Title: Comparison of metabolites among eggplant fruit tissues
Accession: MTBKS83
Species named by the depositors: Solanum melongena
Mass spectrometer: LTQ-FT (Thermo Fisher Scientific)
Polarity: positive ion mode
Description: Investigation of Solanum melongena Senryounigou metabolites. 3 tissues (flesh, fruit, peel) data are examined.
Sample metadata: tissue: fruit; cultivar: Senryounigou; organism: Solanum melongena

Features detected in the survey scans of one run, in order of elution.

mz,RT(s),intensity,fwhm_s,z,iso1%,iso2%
378.016,256,1.1e3,28,-,-,-
551.331,256,6.0e2,62,-,-,-
1119.860,256,5.4e2,13,-,-,-
1103.791,256,4.8e2,153,-,-,-
188.017,256,4.7e2,59,-,-,-
1101.861,256,3.9e2,31,-,-,-
551.866,256,3.8e2,25,-,-,-
1147.717,256,3.0e2,31,-,-,-
811.008,256,2.7e2,31,-,-,-
1119.779,259,9.1e2,22,-,-,-
1146.670,259,3.8e2,109,-,-,-
377.033,259,3.4e2,103,-,-,-
378.055,259,2.5e2,25,-,-,-
377.044,262,5.2e2,25,-,-,-
1361.261,262,4.3e2,28,-,-,-
810.531,262,4.2e2,31,-,-,-
379.050,262,4.1e2,34,-,-,-
811.376,264,6.7e2,38,-,-,-
612.209,264,3.8e2,19,-,-,-
198.185,268,6.4e2,28,-,-,-
188.018,268,3.9e2,13,-,-,-
625.303,268,3.6e2,28,-,-,-
609.217,268,3.5e2,87,-,-,-
810.394,271,1.1e3,72,-,-,-
324.207,271,6.7e2,22,-,-,-
607.266,271,6.5e2,75,-,-,-
811.329,271,5.3e2,150,-,-,-
559.342,271,4.2e2,28,-,-,-
235.189,271,3.2e2,19,-,-,-
195.641,271,3.1e2,12,-,-,-
1103.583,271,3.0e2,16,-,-,-
551.352,274,2.4e3,141,2,74,-
249.206,274,9.5e2,65,-,-,-
1133.743,274,5.1e2,28,-,-,-
189.015,274,3.6e2,22,-,-,-
551.833,274,3.4e2,50,-,-,-
378.016,277,1.1e3,22,-,-,-
376.019,277,1.0e3,32,-,-,-
304.641,277,8.4e2,101,-,-,-
267.013,288,3.3e3,13,-,-,-
